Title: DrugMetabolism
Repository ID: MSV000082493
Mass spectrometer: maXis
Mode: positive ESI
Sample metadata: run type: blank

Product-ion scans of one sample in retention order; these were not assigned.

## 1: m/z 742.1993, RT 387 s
[
(239.096 28)
(281.051 26)
(299.063 100)
(300.061 37)
(355.069 42)
(359.027 29)
(415.035 31)
(429.089 44)
(503.110 72)
(505.105 24)
]

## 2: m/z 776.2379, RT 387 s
[
(223.064 42)
(355.071 82)
(356.079 23)
(371.103 100)
(372.110 34)
(373.102 27)
(415.038 25)
(429.084 31)
(445.123 58)
(503.103 24)
]

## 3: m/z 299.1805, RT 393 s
[
(137.055 7)
(144.066 7)
(165.129 9)
(203.121 6)
(215.891 7)
(230.874 7)
(239.139 15)
(278.954 6)
(283.177 6)
(299.182 100)
]

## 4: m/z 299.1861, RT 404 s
[
(114.062 74)
(195.135 82)
(209.878 67)
(233.907 100)
(255.075 70)
(257.959 78)
(276.047 70)
(278.892 82)
(283.163 67)
(293.940 78)
]

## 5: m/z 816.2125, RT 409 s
[
(239.093 49)
(299.062 46)
(300.065 17)
(355.069 100)
(356.072 48)
(357.070 53)
(359.028 22)
(415.037 23)
(503.114 16)
(577.126 18)
]

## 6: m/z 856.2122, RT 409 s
[
(223.066 30)
(355.075 42)
(356.072 37)
(357.075 45)
(371.099 49)
(372.101 37)
(373.101 65)
(431.086 51)
(445.124 47)
(856.205 100)
]

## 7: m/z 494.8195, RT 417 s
[
(318.792 32)
(336.802 26)
(381.797 40)
(408.783 34)
(426.798 19)
(444.811 36)
(471.811 25)
(487.817 26)
(489.803 100)
(490.805 24)
]

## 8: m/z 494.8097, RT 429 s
[
(318.791 23)
(336.799 21)
(379.803 12)
(381.802 37)
(426.796 29)
(444.810 18)
(471.795 25)
(487.822 11)
(489.810 100)
(490.825 14)
]

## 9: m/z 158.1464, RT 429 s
[
(86.057 9)
(94.941 9)
(102.089 19)
(114.970 20)
(115.961 100)
(117.957 14)
(132.990 13)
(133.972 36)
(135.968 45)
(148.960 10)
]

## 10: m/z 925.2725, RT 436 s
[
(223.069 22)
(299.064 36)
(355.070 71)
(356.069 40)
(371.103 100)
(372.108 36)
(429.088 36)
(430.091 29)
(445.123 46)
(446.118 22)
]

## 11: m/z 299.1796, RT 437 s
[
(133.085 5)
(155.051 4)
(191.885 4)
(199.068 5)
(204.061 5)
(233.893 4)
(250.962 6)
(252.911 4)
(253.032 5)
(299.184 100)
]

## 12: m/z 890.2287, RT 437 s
[
(295.100 11)
(299.062 22)
(341.009 16)
(355.072 100)
(356.065 11)
(357.068 21)
(359.029 18)
(429.086 54)
(430.092 24)
(431.087 31)
]

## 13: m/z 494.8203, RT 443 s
[
(190.873 12)
(226.890 18)
(312.807 12)
(318.796 20)
(336.813 20)
(343.815 10)
(424.815 11)
(426.795 16)
(471.800 29)
(489.807 100)
]

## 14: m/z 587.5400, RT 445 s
[
(112.068 12)
(156.990 9)
(253.194 11)
(333.124 12)
(399.110 9)
(479.271 8)
(529.173 12)
(530.411 13)
(576.432 10)
(585.449 100)
]

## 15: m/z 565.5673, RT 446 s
[
(209.117 24)
(237.115 20)
(281.294 17)
(282.281 73)
(293.176 12)
(299.308 15)
(309.325 18)
(310.313 67)
(311.314 16)
(565.571 100)
]

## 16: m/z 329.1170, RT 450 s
[
(120.081 6)
(271.073 16)
(288.088 12)
(299.067 24)
(300.067 8)
(313.083 8)
(314.094 24)
(315.096 13)
(327.103 17)
(329.116 100)
]

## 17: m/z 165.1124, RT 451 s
[
(83.056 14)
(84.956 8)
(111.936 7)
(123.093 10)
(124.088 18)
(125.072 7)
(137.102 9)
(138.116 9)
(148.084 16)
(165.110 100)
]

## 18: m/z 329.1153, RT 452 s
[
(226.892 5)
(271.072 14)
(282.883 8)
(288.089 8)
(299.068 27)
(300.072 5)
(312.077 6)
(314.093 35)
(327.103 8)
(329.115 100)
]

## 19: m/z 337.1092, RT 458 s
[
(197.894 6)
(250.938 13)
(252.900 5)
(291.900 7)
(293.870 5)
(297.889 9)
(309.865 6)
(313.889 5)
(316.881 5)
(337.110 100)
]
